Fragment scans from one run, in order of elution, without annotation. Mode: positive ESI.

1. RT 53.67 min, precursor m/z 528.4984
102.089 [100.0]
103.068 [25.4]
184.028 [17.5]
104.133 [11.8]
511.211 [3.0]

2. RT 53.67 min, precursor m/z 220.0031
95.007 [100.0]
177.918 [98.3]
95.993 [89.3]
142.005 [39.7]
140.923 [31.1]
104.982 [26.7]
160.126 [17.3]
189.939 [16.5]
56.941 [16.3]
158.843 [15.8]
174.071 [13.9]
202.084 [12.9]
132.975 [12.6]
114.914 [12.4]
162.962 [11.8]
106.061 [11.7]
205.235 [11.4]
76.959 [11.3]
133.936 [10.6]
192.059 [10.4]
161.051 [9.9]
78.040 [9.0]
204.146 [8.9]
122.147 [8.6]
107.052 [7.6]
117.102 [7.4]
175.021 [7.4]
177.177 [6.7]

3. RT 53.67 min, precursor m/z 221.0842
148.894 [100.0]
73.062 [24.8]
91.027 [23.6]
93.027 [14.5]
75.020 [7.7]
177.068 [6.0]
209.111 [4.9]
56.940 [4.5]
89.077 [4.0]
69.008 [3.6]
107.063 [3.6]
44.982 [3.3]
135.079 [3.3]
92.037 [3.3]
98.977 [3.0]

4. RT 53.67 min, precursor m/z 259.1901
123.074 [100.0]
217.091 [91.7]
101.057 [77.3]
57.040 [73.7]
111.079 [71.7]
70.890 [67.9]
175.155 [44.0]
147.013 [38.5]
135.059 [37.0]
98.969 [35.4]
241.020 [34.8]
83.116 [34.7]
120.971 [33.4]
128.921 [33.2]
68.994 [26.2]
194.984 [23.9]
214.139 [22.7]
151.182 [22.4]
189.089 [21.0]
162.893 [20.1]
149.092 [18.4]
81.075 [17.3]
198.972 [15.4]
184.982 [15.4]
59.006 [15.2]
94.971 [15.1]
131.046 [14.7]
124.998 [14.5]

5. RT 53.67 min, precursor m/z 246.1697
69.053 [100.0]
246.171 [62.9]
55.026 [33.3]
82.983 [27.7]
118.981 [24.3]
129.085 [20.9]
228.201 [20.9]
97.061 [18.7]
72.941 [15.8]
150.107 [13.9]
161.984 [12.5]
147.002 [11.7]
110.902 [11.5]
114.117 [10.7]
131.978 [10.6]
99.963 [10.5]
197.940 [10.0]
94.037 [10.0]
142.854 [9.4]
112.016 [8.7]
174.909 [8.3]
190.066 [8.3]
121.012 [8.1]
211.119 [7.4]
85.011 [6.7]
113.144 [6.7]
81.981 [6.6]
140.952 [6.5]

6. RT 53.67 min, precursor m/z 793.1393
582.028 [100.0]
549.883 [75.4]
507.830 [71.6]
425.835 [69.1]
120.935 [67.5]
521.943 [58.6]
316.347 [50.4]
184.039 [48.7]
466.839 [47.7]
102.972 [47.6]
510.664 [45.4]
301.005 [43.6]
441.742 [42.2]
589.887 [42.0]
584.081 [41.5]
481.991 [39.7]
465.549 [38.8]
715.548 [38.8]
383.065 [37.6]
531.201 [37.2]
776.376 [36.6]
554.858 [36.6]
134.040 [35.3]
741.364 [34.5]
356.923 [33.6]
691.385 [33.5]
397.177 [32.3]
649.097 [31.1]

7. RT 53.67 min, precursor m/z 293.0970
100.975 [100.0]
123.008 [80.7]
149.069 [18.4]
59.041 [10.9]
56.956 [8.4]
197.016 [6.5]
209.241 [6.4]
97.097 [6.3]
165.173 [6.3]
111.146 [5.7]
125.112 [4.7]
105.065 [4.7]
66.957 [4.5]
172.831 [4.1]
95.001 [3.8]
265.317 [3.5]
191.178 [3.5]
145.019 [3.4]
102.135 [3.4]
278.788 [3.3]
251.178 [3.2]
278.272 [3.2]
257.894 [3.1]
237.104 [3.0]
112.999 [3.0]
131.095 [3.0]

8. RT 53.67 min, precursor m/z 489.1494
418.851 [100.0]
400.980 [54.9]
105.043 [54.3]
122.923 [44.0]
471.201 [29.5]
411.171 [29.4]
91.059 [22.4]
149.055 [19.7]
372.848 [17.1]
454.541 [14.6]
102.082 [14.3]
204.947 [12.3]
480.118 [12.1]
426.652 [9.5]
377.165 [9.4]
74.962 [9.0]
166.924 [8.6]
403.113 [8.5]
296.248 [8.0]
69.052 [7.6]
166.173 [7.6]
74.061 [7.3]
436.294 [7.3]
454.140 [7.2]
224.903 [6.9]
337.064 [6.8]
243.796 [6.6]
385.905 [6.4]

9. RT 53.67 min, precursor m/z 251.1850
58.953 [100.0]
102.107 [92.1]
235.084 [70.9]
196.142 [57.8]
56.986 [45.4]
101.009 [44.2]
60.067 [24.9]
234.048 [24.4]
149.966 [20.7]
148.962 [17.7]
191.235 [13.6]
192.221 [10.1]
121.015 [9.5]
151.896 [9.3]
163.149 [9.3]
183.090 [8.9]
205.956 [8.6]
94.863 [8.6]
167.140 [8.5]
54.957 [8.1]
139.978 [7.5]
173.175 [6.6]
120.037 [6.5]
229.834 [6.4]
236.077 [6.2]
68.999 [5.8]
128.988 [5.5]
123.014 [5.5]

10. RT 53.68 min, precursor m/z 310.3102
101.089 [100.0]
58.958 [77.3]
56.938 [29.5]
265.021 [23.9]
97.020 [22.1]
293.127 [16.5]
135.076 [13.5]
275.176 [13.2]
59.998 [12.0]
83.115 [9.9]
80.971 [9.6]
95.062 [8.6]
250.114 [8.2]
118.055 [8.1]
292.102 [7.9]
107.030 [7.6]
117.037 [7.3]
180.975 [6.2]
120.905 [6.2]
86.967 [6.1]
142.019 [5.7]
153.080 [5.3]
109.004 [5.2]
122.834 [5.1]
71.096 [4.6]
146.810 [4.2]
98.097 [4.1]
205.124 [4.0]

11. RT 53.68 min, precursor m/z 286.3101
57.003 [100.0]
85.028 [38.4]
82.977 [28.7]
69.027 [26.4]
241.108 [25.4]
95.074 [22.7]
144.993 [21.8]
270.311 [21.8]
243.846 [20.6]
58.055 [18.9]
96.967 [18.5]
212.991 [17.8]
81.010 [17.3]
269.071 [17.0]
254.165 [15.0]
216.091 [14.3]
210.999 [13.9]
267.856 [13.1]
269.807 [12.8]
127.131 [12.7]
194.851 [12.5]
70.976 [12.5]
101.929 [11.9]
125.110 [11.8]
143.907 [11.8]
99.980 [11.6]
109.100 [11.5]
240.128 [11.0]

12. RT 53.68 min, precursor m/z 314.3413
91.052 [100.0]
225.163 [71.5]
91.993 [52.2]
54.901 [48.2]
149.051 [42.8]
149.977 [31.7]
81.031 [30.0]
99.121 [7.7]
57.022 [6.7]
79.029 [5.1]
225.925 [4.7]
153.088 [3.8]

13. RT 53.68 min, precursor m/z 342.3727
98.995 [100.0]
91.026 [95.8]
102.062 [59.8]
100.028 [42.4]
70.975 [39.9]
88.085 [34.6]
56.925 [33.5]
72.927 [31.3]
96.060 [27.7]
109.034 [24.4]
326.122 [22.9]
95.058 [21.4]
92.037 [15.0]
80.893 [13.6]
83.107 [13.2]
74.104 [13.1]
97.074 [12.8]
325.168 [12.2]
89.073 [12.1]
122.053 [10.9]
244.180 [10.8]
177.041 [10.2]
336.092 [9.5]
254.195 [9.5]
300.353 [9.1]
162.888 [9.0]
131.132 [8.8]
302.090 [8.5]

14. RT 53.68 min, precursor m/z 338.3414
56.956 [100.0]
249.074 [56.0]
227.111 [53.1]
100.087 [49.6]
71.041 [32.9]
277.003 [31.9]
210.186 [30.8]
193.045 [29.9]
102.100 [27.6]
68.952 [26.9]
221.106 [26.7]
267.107 [26.4]
83.025 [24.4]
165.022 [22.6]
121.056 [22.5]
213.013 [21.5]
141.071 [20.9]
137.124 [19.9]
323.143 [18.9]
111.043 [18.7]
231.257 [17.0]
109.054 [16.5]
305.255 [15.5]
85.007 [15.3]
149.197 [14.7]
239.166 [13.6]
326.238 [13.2]
175.172 [12.8]

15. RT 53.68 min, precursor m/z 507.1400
122.979 [100.0]
353.913 [43.3]
423.744 [39.5]
88.106 [32.8]
123.930 [26.4]
490.269 [16.0]
196.979 [15.0]
412.213 [12.3]
368.098 [11.2]
381.097 [11.1]
382.125 [10.4]
56.913 [9.7]
395.872 [9.2]
441.681 [7.6]
465.746 [7.5]
451.393 [7.4]
312.310 [6.9]
447.374 [6.8]
239.126 [6.8]
284.261 [6.5]
284.921 [6.4]
120.103 [5.8]
139.021 [5.8]
335.322 [5.7]
243.146 [5.5]
74.050 [5.4]
371.147 [4.9]
395.481 [4.9]

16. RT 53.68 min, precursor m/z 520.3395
102.117 [100.0]
184.104 [41.1]
104.089 [20.2]
502.447 [9.5]
299.132 [5.7]
264.086 [5.6]
166.915 [3.2]
502.832 [3.0]

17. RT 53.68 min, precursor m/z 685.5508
570.594 [100.0]
430.052 [37.2]
360.067 [32.0]
359.226 [24.2]
355.171 [16.1]
354.794 [13.7]
72.981 [11.9]
429.015 [11.4]
358.726 [10.8]
239.301 [10.7]
356.054 [10.6]
225.009 [9.8]
90.955 [9.7]
240.073 [9.0]
285.033 [7.5]
341.082 [7.4]
151.139 [6.1]
300.129 [6.0]
295.208 [5.9]
167.059 [5.9]
428.713 [5.5]
201.019 [5.1]
81.033 [4.8]
103.000 [4.6]
346.838 [4.4]
102.018 [4.3]
538.405 [4.2]
71.020 [4.1]

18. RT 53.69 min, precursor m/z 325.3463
56.999 [100.0]
71.105 [42.4]
82.928 [41.0]
85.012 [30.5]
68.964 [23.1]
58.954 [22.4]
306.932 [21.7]
283.154 [16.7]
121.059 [15.2]
149.099 [13.9]
260.814 [11.6]
145.008 [11.4]
101.919 [11.0]
167.109 [10.3]
101.029 [9.4]
271.094 [9.3]
80.992 [9.0]
165.012 [8.9]
154.868 [8.7]
99.004 [8.1]
191.037 [8.1]
265.171 [8.0]
255.190 [7.7]
107.085 [7.5]
223.187 [7.5]
133.104 [7.2]
91.049 [7.0]
128.968 [7.0]

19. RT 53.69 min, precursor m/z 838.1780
102.135 [100.0]
552.904 [43.6]
585.027 [24.0]
510.868 [23.7]
525.892 [16.1]
184.030 [10.9]
441.847 [10.4]
652.909 [9.3]
497.839 [8.6]
464.770 [7.6]
605.343 [7.6]
634.765 [7.6]
526.202 [6.8]
201.172 [6.3]
648.241 [6.2]
358.967 [5.4]
511.392 [5.4]
357.038 [4.6]
706.516 [4.6]
276.792 [4.4]
400.280 [4.4]
639.138 [4.3]
524.875 [4.1]
457.766 [4.0]
355.397 [3.9]
217.059 [3.8]
553.365 [3.1]
468.348 [3.0]

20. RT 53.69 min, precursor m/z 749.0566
88.098 [100.0]
102.108 [29.8]
695.383 [7.3]
89.046 [6.8]
618.888 [5.6]
689.030 [4.8]
355.064 [4.7]
619.724 [4.5]
401.405 [3.9]
230.285 [3.9]
385.446 [3.4]
497.143 [3.2]

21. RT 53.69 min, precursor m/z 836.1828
102.083 [100.0]
504.928 [26.2]
552.240 [21.6]
396.775 [19.1]
509.908 [18.4]
185.071 [17.0]
468.024 [16.8]
184.197 [16.3]
223.147 [12.8]
584.001 [10.8]
441.797 [10.3]
819.128 [10.2]
509.107 [10.2]
537.201 [9.6]
595.493 [9.2]
165.014 [8.9]
540.903 [8.1]
524.909 [8.1]
388.480 [8.0]
699.325 [7.3]
556.706 [7.2]
535.259 [7.1]
650.344 [6.8]
526.143 [6.7]
518.917 [6.7]
428.878 [6.5]
345.798 [6.4]
286.737 [6.3]

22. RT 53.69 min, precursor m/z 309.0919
58.925 [100.0]
123.005 [17.6]
56.916 [16.7]
117.094 [7.1]
95.058 [4.4]
139.047 [4.0]
291.036 [3.7]
148.911 [3.7]
151.109 [3.6]
85.008 [3.2]
212.875 [3.1]
281.098 [3.0]

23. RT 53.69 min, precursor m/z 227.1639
54.932 [100.0]
83.035 [48.8]
72.952 [19.7]

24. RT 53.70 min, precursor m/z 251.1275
59.007 [100.0]
99.062 [18.7]
148.913 [18.0]
56.959 [11.5]
94.920 [10.3]
233.094 [8.2]
120.069 [7.9]
153.012 [5.1]
177.208 [3.6]
163.023 [3.1]

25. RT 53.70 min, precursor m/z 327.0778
238.996 [100.0]
221.119 [93.3]
224.983 [35.8]
98.915 [28.9]
73.036 [11.2]
57.016 [10.9]
227.149 [8.7]
175.008 [8.3]
154.152 [7.3]
233.048 [7.2]
91.059 [7.1]
71.095 [6.5]
252.106 [5.9]
234.097 [5.9]
172.056 [5.2]
88.114 [5.0]
95.007 [4.4]
268.311 [4.0]
228.869 [3.7]
238.142 [3.5]
152.927 [3.3]

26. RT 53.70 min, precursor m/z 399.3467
356.660 [100.0]
358.734 [50.0]
249.255 [48.1]
267.217 [39.9]
56.981 [35.0]
277.115 [29.7]
295.271 [27.5]
110.911 [22.8]
128.918 [22.2]
101.030 [21.2]
101.998 [20.7]
85.054 [18.7]
70.985 [15.9]
198.944 [13.7]
151.041 [12.2]
200.135 [11.5]
386.714 [8.7]
86.103 [8.4]
373.411 [7.8]
358.286 [7.7]
239.227 [7.3]
179.227 [6.3]
130.032 [6.2]
142.969 [6.1]
144.874 [6.0]
384.853 [5.9]
347.142 [5.8]
299.056 [5.4]

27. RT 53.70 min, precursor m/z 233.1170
56.985 [100.0]
215.029 [75.2]
58.974 [52.2]
177.070 [43.2]
120.975 [38.8]
205.254 [31.8]
83.052 [30.3]
163.116 [29.8]
105.045 [25.6]
149.025 [24.8]
191.116 [24.4]
158.978 [22.5]
95.076 [20.8]
107.139 [19.1]
161.081 [17.0]
117.035 [16.1]
178.068 [15.4]
173.151 [13.4]
175.178 [12.9]
71.020 [12.8]
111.060 [12.0]
93.088 [11.0]
217.197 [10.9]
69.089 [9.2]
135.156 [9.1]
197.075 [9.0]
187.167 [9.0]
188.985 [7.6]

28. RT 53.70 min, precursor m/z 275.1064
104.958 [100.0]
257.213 [34.1]
196.890 [22.6]
135.118 [20.8]
161.116 [16.4]
82.916 [12.8]
172.933 [12.1]
85.017 [12.0]
137.116 [11.7]
187.067 [11.6]
106.956 [11.0]
121.117 [11.0]
163.089 [10.9]
118.991 [10.2]
81.062 [9.9]
160.801 [9.8]
95.103 [8.6]
92.927 [8.5]
205.214 [7.9]
70.962 [7.4]
228.838 [7.2]
69.060 [6.9]
123.041 [6.7]
175.202 [6.4]
169.013 [6.1]
158.922 [5.8]
131.086 [5.6]
176.900 [5.5]

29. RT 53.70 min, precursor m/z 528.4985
102.132 [100.0]
369.221 [40.7]
184.052 [37.8]
104.093 [25.6]
88.033 [16.4]
414.086 [11.4]
512.459 [9.2]
85.878 [5.8]
513.568 [5.8]
443.451 [5.5]
144.833 [5.5]
184.939 [5.3]
443.112 [5.1]
341.354 [4.8]
484.131 [4.7]
282.876 [4.3]
105.135 [4.2]
347.065 [4.2]
460.122 [4.0]
215.221 [3.9]
173.025 [3.6]
370.829 [3.6]

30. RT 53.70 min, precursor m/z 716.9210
511.882 [100.0]
469.850 [76.1]
427.813 [76.0]
385.744 [72.2]
579.939 [52.1]
606.935 [51.1]
522.798 [49.5]
543.938 [49.5]
592.897 [46.2]
484.859 [44.7]
426.800 [41.1]
442.824 [40.5]
564.911 [39.6]
565.863 [32.9]
384.666 [31.5]
357.771 [23.6]
515.815 [22.9]
399.955 [21.4]
400.729 [20.5]
497.858 [16.6]
383.882 [16.2]
515.059 [16.1]
478.849 [16.0]
510.720 [15.7]
521.828 [15.1]
607.385 [14.8]
484.030 [14.4]
467.941 [13.8]

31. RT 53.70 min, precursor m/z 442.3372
98.991 [100.0]
88.110 [79.7]
353.110 [39.7]
102.074 [39.0]
99.973 [32.3]
59.042 [21.4]
372.778 [6.5]
59.983 [6.5]
382.401 [5.6]
101.065 [5.5]
371.432 [5.4]
424.320 [5.4]
345.008 [5.3]
396.743 [4.7]
129.899 [4.6]
351.983 [4.4]
70.971 [4.3]
84.966 [4.3]
271.198 [4.0]
323.926 [3.9]
355.291 [3.9]
241.927 [3.5]
356.774 [3.2]
314.139 [3.1]

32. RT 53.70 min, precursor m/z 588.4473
88.111 [100.0]
371.697 [23.0]
102.096 [17.0]
553.460 [15.4]
483.389 [14.9]
185.115 [14.5]
539.770 [13.3]
356.714 [12.8]
570.693 [12.4]
280.985 [10.8]
266.133 [10.8]
297.811 [10.0]
535.433 [9.9]
256.845 [9.8]
346.196 [9.4]
486.281 [9.2]
231.177 [9.2]
172.995 [8.5]
289.900 [8.3]
187.096 [7.3]
489.173 [7.2]
472.865 [7.0]
81.005 [7.0]
571.064 [6.2]
380.737 [5.6]
357.224 [5.6]
570.059 [5.5]
528.097 [5.3]

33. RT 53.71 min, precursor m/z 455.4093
231.176 [100.0]
437.405 [97.6]
357.891 [97.0]
85.048 [76.4]
356.127 [74.1]
385.888 [65.0]
354.981 [58.6]
71.086 [57.6]
56.969 [50.8]
83.050 [50.0]
356.928 [46.6]
129.097 [39.5]
191.136 [34.1]
414.198 [33.8]
167.185 [32.8]
213.112 [30.2]
301.071 [27.4]
371.820 [27.3]
183.963 [27.1]
363.181 [25.0]
103.061 [24.5]
75.013 [23.1]
175.006 [22.2]
241.079 [22.1]
434.436 [20.2]
269.094 [19.9]
188.915 [19.0]
438.195 [18.6]

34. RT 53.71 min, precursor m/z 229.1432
100.095 [100.0]
69.048 [22.2]
114.065 [14.9]
151.050 [11.4]
54.999 [11.0]
88.019 [8.2]
115.081 [7.2]
109.107 [5.6]
95.072 [4.8]
83.029 [4.6]
108.040 [3.8]
56.963 [3.7]
72.989 [3.7]
111.077 [3.4]
97.087 [3.2]
105.090 [3.0]

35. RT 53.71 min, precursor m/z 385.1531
227.037 [100.0]
225.024 [56.8]
241.088 [51.4]
300.957 [40.3]
223.204 [38.7]
148.991 [33.5]
73.089 [32.9]
225.979 [32.9]
221.069 [28.3]
239.055 [28.0]
298.972 [24.7]
168.979 [20.3]
229.083 [19.6]
90.981 [19.6]
358.690 [19.4]
167.082 [17.2]
359.045 [12.6]
74.020 [11.0]
297.092 [10.8]
315.159 [10.8]
239.942 [10.2]
98.971 [8.6]
297.919 [7.0]
356.841 [6.7]
358.369 [6.6]
228.136 [6.5]
222.126 [6.5]
123.115 [6.5]

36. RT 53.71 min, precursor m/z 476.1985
298.157 [100.0]
226.950 [98.3]
141.955 [90.8]
149.078 [90.1]
372.052 [85.5]
226.089 [83.3]
167.003 [60.4]
240.122 [59.5]
241.080 [58.4]
224.162 [54.5]
300.059 [54.1]
296.184 [54.1]
297.068 [52.5]
225.066 [47.8]
222.144 [47.0]
168.064 [46.0]
242.057 [44.6]
239.168 [39.9]
302.181 [39.5]
223.120 [36.2]
221.074 [36.1]
284.156 [35.1]
299.245 [33.8]
222.802 [30.4]
355.930 [29.7]
295.082 [29.5]
227.989 [28.5]
150.974 [23.8]

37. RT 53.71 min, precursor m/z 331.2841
98.981 [100.0]
228.863 [20.8]
271.098 [18.4]
71.042 [16.7]
56.920 [16.4]
117.030 [9.2]
84.995 [9.0]
148.981 [9.0]
95.043 [8.4]
108.014 [6.9]
161.037 [6.7]
109.141 [6.5]
313.101 [5.5]
97.037 [5.4]
54.935 [5.3]
92.110 [5.3]
177.017 [4.9]
72.981 [4.8]
68.967 [4.8]
229.218 [4.0]
107.125 [4.0]
231.058 [3.8]
111.027 [3.7]
170.900 [3.4]
294.945 [3.3]
223.020 [3.3]
93.097 [3.2]
150.117 [3.2]

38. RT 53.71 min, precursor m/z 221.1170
73.011 [100.0]
91.021 [88.2]
92.077 [55.0]
74.047 [46.6]
180.151 [15.4]
162.013 [8.1]
88.072 [5.8]
138.016 [5.6]
86.892 [4.8]
176.113 [4.6]
204.078 [4.5]
164.052 [4.0]
74.999 [3.6]
95.041 [3.3]
111.140 [3.2]

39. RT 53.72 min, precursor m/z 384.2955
58.966 [100.0]
356.787 [57.6]
117.035 [32.5]
102.139 [32.4]
57.004 [26.8]
328.100 [24.5]
357.154 [23.0]
88.094 [19.9]
338.326 [18.9]
83.114 [16.3]
356.376 [14.7]
80.992 [12.3]
94.984 [12.0]
198.046 [11.0]
267.091 [10.5]
214.024 [9.8]
321.299 [9.4]
367.166 [8.5]
97.073 [8.4]
284.247 [7.9]
175.182 [6.5]
71.028 [6.3]
85.106 [5.9]
139.041 [5.4]
292.216 [5.4]
239.174 [5.0]
358.946 [4.9]
338.889 [4.8]

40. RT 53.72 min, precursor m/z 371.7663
357.690 [100.0]
355.814 [12.0]
91.060 [10.5]
286.015 [5.3]
91.975 [5.2]
304.006 [4.1]
72.977 [3.9]
356.346 [3.4]
302.011 [3.3]

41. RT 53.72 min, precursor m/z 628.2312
240.081 [100.0]
225.974 [94.5]
227.156 [94.3]
239.061 [86.1]
223.123 [82.9]
297.130 [81.6]
300.888 [64.4]
241.031 [62.9]
299.092 [50.8]
225.135 [48.7]
370.999 [48.4]
242.972 [45.1]
371.864 [42.0]
223.931 [37.6]
359.230 [36.2]
357.215 [34.6]
371.455 [34.6]
437.527 [33.7]
281.187 [33.6]
222.187 [32.5]
342.244 [31.3]
67.083 [31.2]
368.894 [28.1]
89.096 [26.2]
373.182 [23.5]
176.996 [23.2]
355.275 [22.1]
479.691 [21.7]

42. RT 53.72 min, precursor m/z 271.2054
142.004 [100.0]
88.085 [56.9]
229.064 [51.6]
130.002 [49.1]
57.041 [37.5]
70.928 [32.9]
81.021 [29.8]
99.034 [26.3]
95.108 [26.2]
54.895 [22.2]
123.013 [21.4]
201.055 [21.2]
159.145 [17.8]
169.079 [17.0]
214.883 [16.3]
121.010 [15.0]
253.154 [13.8]
109.078 [13.6]
146.817 [13.6]
161.063 [12.9]
107.084 [12.8]
83.004 [12.3]
225.180 [12.2]
84.990 [12.0]
175.219 [11.2]
137.127 [10.8]
203.095 [10.8]
133.037 [10.7]

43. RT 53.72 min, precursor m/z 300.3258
56.934 [100.0]
70.996 [64.2]
240.213 [54.4]
282.262 [49.9]
85.084 [43.6]
281.887 [42.9]
86.039 [36.3]
69.026 [35.0]
135.105 [34.5]
265.144 [32.9]
123.112 [29.5]
257.955 [29.3]
114.064 [28.8]
211.223 [27.4]
227.130 [26.3]
81.093 [26.1]
133.090 [25.6]
159.034 [23.1]
89.050 [22.1]
109.064 [21.8]
54.965 [21.2]
284.074 [20.5]
239.806 [20.3]
111.075 [18.8]
120.154 [17.9]
95.115 [17.4]
193.033 [17.2]
99.125 [17.2]

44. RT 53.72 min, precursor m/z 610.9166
356.054 [100.0]
355.068 [47.2]
285.126 [16.8]
298.962 [14.1]
514.816 [10.0]
285.818 [9.1]
239.021 [8.5]
510.857 [8.0]
73.081 [7.0]
148.979 [6.9]
420.823 [6.9]
300.037 [6.7]
221.121 [6.5]
426.657 [6.4]
371.278 [5.8]
222.151 [5.8]
240.071 [5.6]
281.084 [5.4]
585.690 [5.3]
469.010 [5.2]
483.659 [5.0]
286.142 [4.6]
166.943 [4.1]
441.818 [4.1]
419.897 [3.9]
416.107 [3.8]
201.908 [3.7]
91.094 [3.2]

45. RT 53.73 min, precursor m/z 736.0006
102.097 [100.0]
88.124 [20.1]
509.766 [15.0]
74.075 [13.4]
551.935 [13.1]
425.886 [10.3]
583.984 [8.2]
552.258 [8.0]
620.871 [7.8]
525.031 [7.1]
398.688 [6.4]
483.560 [6.2]
184.109 [5.9]
355.085 [5.7]
467.691 [5.3]
552.584 [5.2]
618.863 [4.6]
482.895 [4.6]
383.957 [4.1]
528.948 [4.1]
525.854 [4.0]
469.832 [3.7]
466.860 [3.7]
658.044 [3.6]
510.196 [3.4]
581.198 [3.4]
597.885 [3.3]
468.877 [3.1]

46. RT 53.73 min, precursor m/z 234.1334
173.056 [100.0]
217.124 [67.4]
155.037 [65.6]
111.063 [46.8]
199.152 [14.2]
57.009 [13.1]
101.115 [11.7]
54.980 [11.7]
216.055 [10.2]
88.993 [9.3]
178.003 [9.2]
128.999 [6.5]
121.040 [5.9]
174.057 [4.7]
70.985 [4.5]
82.984 [4.4]
94.981 [4.2]
99.057 [4.1]
122.059 [3.7]
206.016 [3.7]
147.015 [3.7]
143.077 [3.5]
160.033 [3.5]
58.977 [3.3]

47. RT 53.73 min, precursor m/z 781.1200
88.100 [100.0]
551.948 [77.1]
524.930 [24.2]
722.532 [18.6]
584.156 [18.0]
183.971 [16.1]
583.756 [13.5]
598.367 [12.5]
509.877 [11.8]
102.120 [11.5]
523.775 [9.4]
89.123 [8.8]
151.901 [8.7]
429.776 [8.6]
355.730 [8.1]
467.787 [8.0]
669.004 [7.4]
587.725 [6.7]
588.155 [6.5]
551.113 [6.4]
111.029 [6.1]
525.244 [5.7]
425.860 [5.7]
441.532 [5.5]
386.771 [5.2]
515.974 [4.9]
660.334 [4.6]
555.541 [4.6]

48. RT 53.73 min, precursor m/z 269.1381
99.021 [100.0]
56.955 [40.3]
54.975 [34.6]
158.133 [32.5]
100.006 [31.5]
71.089 [25.9]
87.987 [17.0]
228.073 [15.4]
124.999 [14.4]
154.028 [14.2]
197.191 [12.5]
252.915 [11.3]
83.113 [10.7]
58.047 [9.0]
252.182 [8.6]
84.033 [8.4]
141.858 [8.3]
72.078 [7.3]
111.942 [7.2]
183.049 [6.7]
193.075 [6.0]
119.080 [5.9]
230.197 [5.5]
136.130 [5.2]
147.073 [5.2]
168.894 [5.0]
102.112 [5.0]
141.163 [4.9]

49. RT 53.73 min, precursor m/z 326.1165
242.015 [100.0]
59.043 [39.5]
183.059 [15.6]
57.007 [9.3]
121.125 [7.8]
88.111 [5.1]
284.350 [4.9]
117.033 [4.8]
97.060 [4.3]
89.038 [4.2]
86.096 [3.4]
284.010 [3.1]
243.953 [3.0]
309.212 [3.0]

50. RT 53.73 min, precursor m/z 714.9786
425.712 [100.0]
467.846 [74.7]
509.940 [73.0]
577.981 [68.5]
383.660 [63.6]
355.747 [45.7]
384.093 [37.7]
605.028 [35.1]
482.799 [31.2]
541.968 [29.2]
399.797 [26.0]
513.848 [25.1]
697.252 [23.9]
440.757 [21.7]
120.990 [21.2]
590.918 [20.8]
424.868 [20.2]
521.191 [17.5]
515.023 [17.5]
441.351 [16.1]
509.457 [13.7]
478.906 [12.7]
466.885 [11.0]
398.991 [10.6]
512.936 [10.2]
562.602 [10.0]
429.872 [9.2]
492.757 [9.0]

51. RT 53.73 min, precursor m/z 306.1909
99.024 [100.0]
88.062 [92.9]
73.067 [24.0]
264.229 [15.7]
112.998 [14.5]
246.247 [7.4]
121.120 [6.9]
68.956 [5.7]
160.140 [5.5]
164.044 [5.2]
231.204 [4.8]
216.176 [4.8]
170.974 [4.3]
122.920 [4.3]
207.007 [3.4]
229.102 [3.4]
150.975 [3.4]
94.971 [3.3]
156.939 [3.3]
150.041 [3.1]
147.979 [3.1]
46.038 [3.0]

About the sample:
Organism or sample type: Homo sapiens
MS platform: Orbitrap Eclipse
Preparation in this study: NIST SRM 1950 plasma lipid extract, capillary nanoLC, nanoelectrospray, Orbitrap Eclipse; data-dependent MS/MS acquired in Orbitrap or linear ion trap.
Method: MS/MS in quadrupole linear ion trap
Material: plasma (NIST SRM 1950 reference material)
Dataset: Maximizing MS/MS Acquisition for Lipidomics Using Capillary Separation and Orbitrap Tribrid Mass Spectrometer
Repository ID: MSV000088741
